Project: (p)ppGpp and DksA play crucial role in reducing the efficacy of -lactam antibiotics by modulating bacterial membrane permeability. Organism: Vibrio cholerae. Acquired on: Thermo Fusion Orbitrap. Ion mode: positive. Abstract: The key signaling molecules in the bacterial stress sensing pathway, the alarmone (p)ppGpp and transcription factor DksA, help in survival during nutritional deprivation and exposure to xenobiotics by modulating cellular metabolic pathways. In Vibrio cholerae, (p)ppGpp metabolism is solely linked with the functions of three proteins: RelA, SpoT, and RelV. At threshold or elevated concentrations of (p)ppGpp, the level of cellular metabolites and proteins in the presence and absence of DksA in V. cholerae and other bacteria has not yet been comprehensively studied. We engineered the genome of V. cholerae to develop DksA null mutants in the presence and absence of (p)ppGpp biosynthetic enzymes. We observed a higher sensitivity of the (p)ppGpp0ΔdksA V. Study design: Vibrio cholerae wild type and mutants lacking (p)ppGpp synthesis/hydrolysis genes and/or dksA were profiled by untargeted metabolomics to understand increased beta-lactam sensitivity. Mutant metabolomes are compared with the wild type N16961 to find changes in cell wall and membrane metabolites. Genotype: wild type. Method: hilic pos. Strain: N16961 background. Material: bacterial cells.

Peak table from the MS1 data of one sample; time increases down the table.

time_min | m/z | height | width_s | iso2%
5.29 | 299.903 | 1.6e4 | 11 | -
5.29 | 456.602 | 1.6e4 | 21 | -
5.29 | 558.488 | 1.6e4 | 21 | -
5.29 | 120.048 | 1.6e4 | 9 | -
5.29 | 886.524 | 1.5e4 | 5 | -
5.29 | 283.929 | 1.2e4 | 7 | -
5.29 | 376.678 | 1.2e4 | 25 | -
5.29 | 286.176 | 1.2e4 | 27 | -
5.29 | 439.640 | 1.1e4 | 20 | -
5.29 | 372.658 | 1.1e4 | 16 | -
5.29 | 446.591 | 1.1e4 | 16 | -
5.29 | 676.403 | 1.1e4 | 18 | -
5.29 | 694.374 | 1.0e4 | 20 | -
5.29 | 474.574 | 1.0e4 | 110 | -
5.29 | 513.572 | 9.6e3 | 20 | -
5.29 | 522.521 | 8.9e3 | 12 | -
5.29 | 416.616 | 8.4e3 | 57 | -
5.29 | 708.351 | 8.3e3 | 18 | -
5.29 | 382.670 | 7.5e3 | 18 | -
5.29 | 690.380 | 7.2e3 | 16 | -
5.29 | 153.127 | 7.2e3 | 108 | -
5.29 | 587.505 | 7.1e3 | 12 | -
5.29 | 300.723 | 7.0e3 | 16 | -
5.29 | 571.531 | 6.9e3 | 20 | -
5.29 | 158.081 | 6.9e3 | 7 | -
5.32 | 148.043 | 6.9e4 | 14 | -
5.32 | 104.053 | 3.4e4 | 12 | -
5.32 | 117.139 | 3.3e4 | 165 | -
5.32 | 546.509 | 2.1e4 | 21 | -
5.32 | 184.181 | 1.9e4 | 60 | -
5.32 | 528.538 | 1.9e4 | 21 | -
5.32 | 225.970 | 1.8e4 | 9 | -
5.32 | 313.114 | 1.6e4 | 11 | -
5.32 | 302.746 | 1.3e4 | 36 | -
5.32 | 189.890 | 1.1e4 | 27 | -
5.32 | 448.588 | 1.1e4 | 18 | -
5.32 | 564.481 | 9.6e3 | 27 | -
5.32 | 244.792 | 8.4e3 | 9 | -
5.32 | 316.727 | 8.3e3 | 16 | -
5.32 | 710.348 | 7.5e3 | 20 | -
